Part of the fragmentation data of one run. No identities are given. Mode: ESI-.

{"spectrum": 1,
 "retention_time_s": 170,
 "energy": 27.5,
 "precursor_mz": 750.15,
 "Mz": [625.98, 634.91, 657.08, 657.84, 666.46, 710.20, 711.29, 719.08, 719.89, 727.95, 728.90, 731.50, 732.45, 741.06],
 "int": [616, 1085, 1417, 1350, 741, 1824, 889, 9619, 2267, 10000, 2583, 1593, 2469, 4700]}

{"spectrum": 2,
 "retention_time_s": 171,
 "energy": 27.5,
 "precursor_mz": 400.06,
 "Mz": [146.17, 190.04, 192.04, 194.06, 195.19, 206.98, 217.11, 239.17, 355.45, 382.27, 383.12],
 "int": [322, 1851, 8760, 525, 390, 3789, 573, 392, 593, 727, 10000]}

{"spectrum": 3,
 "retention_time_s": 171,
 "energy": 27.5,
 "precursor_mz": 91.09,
 "Mz": [59.07, 70.98, 88.96, 91.06],
 "int": [688, 890, 514, 10000]}

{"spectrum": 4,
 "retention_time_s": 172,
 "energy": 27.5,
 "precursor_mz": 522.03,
 "Mz": [220.08, 324.07, 342.07, 477.12, 503.40],
 "int": [953, 612, 10000, 535, 487]}

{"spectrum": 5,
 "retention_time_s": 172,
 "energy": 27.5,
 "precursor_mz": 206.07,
 "Mz": [161.05, 162.04],
 "int": [889, 10000]}

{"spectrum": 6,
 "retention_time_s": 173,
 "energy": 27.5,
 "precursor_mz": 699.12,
 "Mz": [221.21, 255.07, 262.65, 280.41, 281.03, 340.90, 383.21, 442.46, 443.13, 539.20, 654.40, 655.29, 680.23, 681.20],
 "int": [726, 1049, 404, 522, 1622, 7544, 10000, 1459, 3372, 787, 1051, 454, 562, 350]}

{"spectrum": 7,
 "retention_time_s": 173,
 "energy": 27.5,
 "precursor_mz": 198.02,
 "Mz": [181.10],
 "int": [10000]}

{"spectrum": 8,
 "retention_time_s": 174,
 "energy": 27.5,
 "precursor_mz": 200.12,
 "Mz": [181.95, 182.96],
 "int": [1935, 10000]}

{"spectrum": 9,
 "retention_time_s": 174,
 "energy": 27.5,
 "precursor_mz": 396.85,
 "Mz": [198.00],
 "int": [10000]}

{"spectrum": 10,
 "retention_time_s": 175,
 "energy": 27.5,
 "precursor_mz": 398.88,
 "Mz": [197.97, 199.04, 200.10],
 "int": [10000, 7095, 2173]}

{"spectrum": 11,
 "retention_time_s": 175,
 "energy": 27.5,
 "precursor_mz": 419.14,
 "Mz": [180.99, 197.96, 198.99],
 "int": [1536, 10000, 671]}

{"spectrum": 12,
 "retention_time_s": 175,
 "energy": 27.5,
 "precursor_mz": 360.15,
 "Mz": [198.12, 269.97, 300.11, 312.03, 341.95],
 "int": [2146, 10000, 476, 4998, 423]}

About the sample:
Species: Rattus norvegicus
Mass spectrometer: Thermo Q Exactive Orbitrap
Preparation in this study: Brain hemisphere flash frozen in liquid nitrogen; reversed phase ACE Excel 2 C18-PFP column (100 x 2.1 mm, 2 um); Thermo Q Exactive Orbitrap, positive and negative modes.
Sample: material: brain tissue; method: negative mode, reversed phase C18-PFP; chromatography: Reversed phase; ACE Excel 2 C18-PFP (100 x 2.1mm, 2um)
Dataset: Cocaine administration and withdrawal
